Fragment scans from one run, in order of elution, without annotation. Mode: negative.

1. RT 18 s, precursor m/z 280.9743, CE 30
55.947|142,59.014|399,61.988|252,108.996|180,116.134|138,154.948|447,200.945|360,228.065|141,244.996|173,279.234|999

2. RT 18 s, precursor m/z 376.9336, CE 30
59.014|50,61.988|37,82.954|148,96.960|94,124.991|999,208.976|59,226.987|483,227.987|95,317.038|148,318.037|52

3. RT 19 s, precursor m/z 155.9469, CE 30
59.014|999,60.017|32,94.980|27,96.960|52,113.061|27,155.947|94

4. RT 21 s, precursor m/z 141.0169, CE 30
59.014|999,60.017|24

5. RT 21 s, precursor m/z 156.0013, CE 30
59.014|999,60.017|23,94.981|21,96.960|45,113.061|32

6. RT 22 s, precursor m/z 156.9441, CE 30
59.014|999,60.017|52,95.050|21,96.960|55,100.933|32,113.061|48,115.921|23,123.902|24,154.947|631,156.944|120

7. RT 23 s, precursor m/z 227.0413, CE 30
59.014|999,60.017|25,167.020|42

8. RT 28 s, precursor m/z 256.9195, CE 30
82.954|502,84.951|63,154.947|132,155.947|38,156.944|22,172.958|117,173.958|29,196.994|36,255.197|39,255.233|999

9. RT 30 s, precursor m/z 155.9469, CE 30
59.014|999,60.017|30,113.061|31,155.947|79

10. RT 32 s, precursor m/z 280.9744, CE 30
59.014|447,61.988|770,111.863|122,116.973|140,122.004|127,154.948|206,200.945|472,232.924|184,244.996|201,279.232|999

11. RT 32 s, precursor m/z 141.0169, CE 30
59.014|999,60.017|27

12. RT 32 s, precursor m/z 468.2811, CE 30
59.014|298,60.017|22,61.988|999,274.881|68,292.891|145,370.869|412,389.258|25,406.288|34,407.281|22

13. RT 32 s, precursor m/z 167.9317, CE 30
61.988|780,76.970|622,82.954|999,84.951|129,94.981|264,125.097|304,132.868|230,134.865|140,149.009|635,150.989|288

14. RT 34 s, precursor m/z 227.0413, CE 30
59.014|999,167.020|30

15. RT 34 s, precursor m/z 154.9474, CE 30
59.014|999,60.017|22,94.980|34,154.947|896

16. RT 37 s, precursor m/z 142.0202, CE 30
59.014|999,60.017|30

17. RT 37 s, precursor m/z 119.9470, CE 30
59.014|289,61.988|999,93.035|130,118.041|37,119.947|23

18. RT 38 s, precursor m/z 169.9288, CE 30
61.988|999,82.954|744,84.951|711,125.097|185,127.113|46,132.868|36,134.865|62,150.989|55,151.006|31,153.092|46

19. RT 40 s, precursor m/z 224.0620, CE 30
59.014|999,87.008|48,96.960|567,98.956|32,123.902|63,125.900|114,137.098|26,141.017|625,181.161|36,224.062|560

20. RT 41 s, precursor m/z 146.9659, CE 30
61.988|999

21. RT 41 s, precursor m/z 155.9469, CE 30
59.014|999,60.017|23,113.061|27,155.947|78

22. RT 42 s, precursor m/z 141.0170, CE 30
59.014|999,60.017|24

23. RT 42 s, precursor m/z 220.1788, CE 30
54.920|25,59.014|219,61.988|37,91.918|26,123.902|66,154.947|64,172.958|79,178.985|40,220.179|999

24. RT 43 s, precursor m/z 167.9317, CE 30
61.988|732,76.970|148,82.954|999,84.951|125,94.981|57,125.097|97,132.868|27,149.009|122,150.989|60,167.932|31

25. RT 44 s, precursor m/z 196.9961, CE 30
59.014|89,86.007|181,87.003|999,196.996|22

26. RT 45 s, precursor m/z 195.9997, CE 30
59.014|117,80.965|27,86.007|205,87.003|999

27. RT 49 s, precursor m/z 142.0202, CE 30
59.014|999,60.017|29

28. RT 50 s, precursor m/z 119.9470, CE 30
59.014|106,61.988|999,93.035|40,119.947|30

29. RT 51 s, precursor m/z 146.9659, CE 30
61.988|999

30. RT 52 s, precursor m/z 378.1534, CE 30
61.988|999,220.147|310,221.154|652,222.158|259,226.987|421,236.105|753,237.109|311,293.176|122,317.037|127,378.153|419

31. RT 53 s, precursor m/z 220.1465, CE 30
55.041|52,59.014|188,61.988|21,112.985|26,123.902|46,154.947|52,172.958|60,178.985|41,205.122|44,220.147|999

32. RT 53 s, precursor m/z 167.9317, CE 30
61.988|745,76.970|118,82.954|999,84.951|105,94.980|39,125.097|80,149.009|99,150.989|48,153.007|22,167.932|33

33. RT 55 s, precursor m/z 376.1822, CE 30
61.988|98,71.014|103,220.147|212,221.154|739,222.158|118,226.987|210,236.105|999,237.109|181,293.176|338,314.873|91

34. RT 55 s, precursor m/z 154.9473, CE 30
59.014|999,60.017|32,73.029|20,154.947|676

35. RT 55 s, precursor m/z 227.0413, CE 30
59.014|999,60.017|28,167.020|37

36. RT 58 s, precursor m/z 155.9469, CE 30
59.014|999,60.017|20,89.024|20,155.947|58

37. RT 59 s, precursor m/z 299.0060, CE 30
59.014|999,154.948|33,174.992|97,217.003|448,218.006|33,232.926|24,239.059|43,297.153|165,297.245|58

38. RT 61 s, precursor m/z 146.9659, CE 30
61.988|999

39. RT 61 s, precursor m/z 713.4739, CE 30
61.988|14,91.916|49,106.986|12,152.892|12,213.035|14,225.160|23,622.719|16,677.495|65,678.506|25,713.474|999

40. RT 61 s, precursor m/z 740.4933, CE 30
61.988|999,225.161|37,677.498|26,678.500|127,679.504|63

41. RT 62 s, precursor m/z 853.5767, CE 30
61.988|999,112.077|26,130.087|49,225.161|115,226.164|42,338.244|27,790.583|43,791.584|230,792.587|114,793.596|26

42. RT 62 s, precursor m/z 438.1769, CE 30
59.014|354,60.017|40,61.988|999

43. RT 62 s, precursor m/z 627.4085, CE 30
61.988|999,565.416|38

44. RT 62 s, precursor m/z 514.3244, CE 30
61.988|999

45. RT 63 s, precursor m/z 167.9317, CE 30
61.988|745,76.970|104,82.954|999,84.951|104,94.981|54,125.097|93,149.009|109,150.989|70,153.007|23,167.932|38

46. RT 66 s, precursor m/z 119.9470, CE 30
59.014|163,61.988|999,93.035|67,119.947|25

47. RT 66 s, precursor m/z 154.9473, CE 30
59.014|999,60.017|26,94.981|23,154.947|655

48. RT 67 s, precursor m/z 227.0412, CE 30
59.014|999,60.017|27,167.020|36

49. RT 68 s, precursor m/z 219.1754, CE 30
59.014|127,60.017|13,61.988|7,135.030|10,154.947|12,172.958|16,174.992|46,175.996|11,217.003|24,219.175|999

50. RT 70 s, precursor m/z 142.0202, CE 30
59.014|999,60.017|31

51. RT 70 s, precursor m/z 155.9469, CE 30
59.014|999,60.017|20,155.947|46

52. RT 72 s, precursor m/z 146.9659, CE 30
61.988|999

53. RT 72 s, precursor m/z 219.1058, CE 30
59.014|999,60.017|65,61.988|53,135.030|40,154.947|74,156.944|42,172.958|100,174.992|310,175.996|33,217.003|184

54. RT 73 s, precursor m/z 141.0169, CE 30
59.014|999,60.017|30

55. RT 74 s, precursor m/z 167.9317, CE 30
61.988|740,76.970|99,82.954|999,84.951|106,94.981|40,125.097|84,149.009|89,150.989|50,166.051|25,167.932|35

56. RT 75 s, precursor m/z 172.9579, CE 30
76.970|24,154.947|999,155.947|110,156.943|21,172.958|139

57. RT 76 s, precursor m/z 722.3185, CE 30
59.014|57,61.988|999,227.107|62,228.111|32,586.292|28

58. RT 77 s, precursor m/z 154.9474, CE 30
59.014|999,60.017|31,74.025|47,94.981|24,154.947|633

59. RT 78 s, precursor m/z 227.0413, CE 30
59.014|999,60.017|28,145.062|57,167.020|31

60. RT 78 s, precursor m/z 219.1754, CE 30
59.014|108,60.017|14,61.988|8,135.030|11,154.947|19,172.958|16,174.992|39,175.996|13,217.003|25,219.175|999

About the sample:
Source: Homo sapiens
Acquired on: Thermo Q Exactive Orbitrap
Study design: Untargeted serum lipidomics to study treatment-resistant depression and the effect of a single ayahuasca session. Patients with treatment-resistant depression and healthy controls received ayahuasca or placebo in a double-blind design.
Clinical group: healthy control
Material: blood serum
Treatment: ayahuasca
Run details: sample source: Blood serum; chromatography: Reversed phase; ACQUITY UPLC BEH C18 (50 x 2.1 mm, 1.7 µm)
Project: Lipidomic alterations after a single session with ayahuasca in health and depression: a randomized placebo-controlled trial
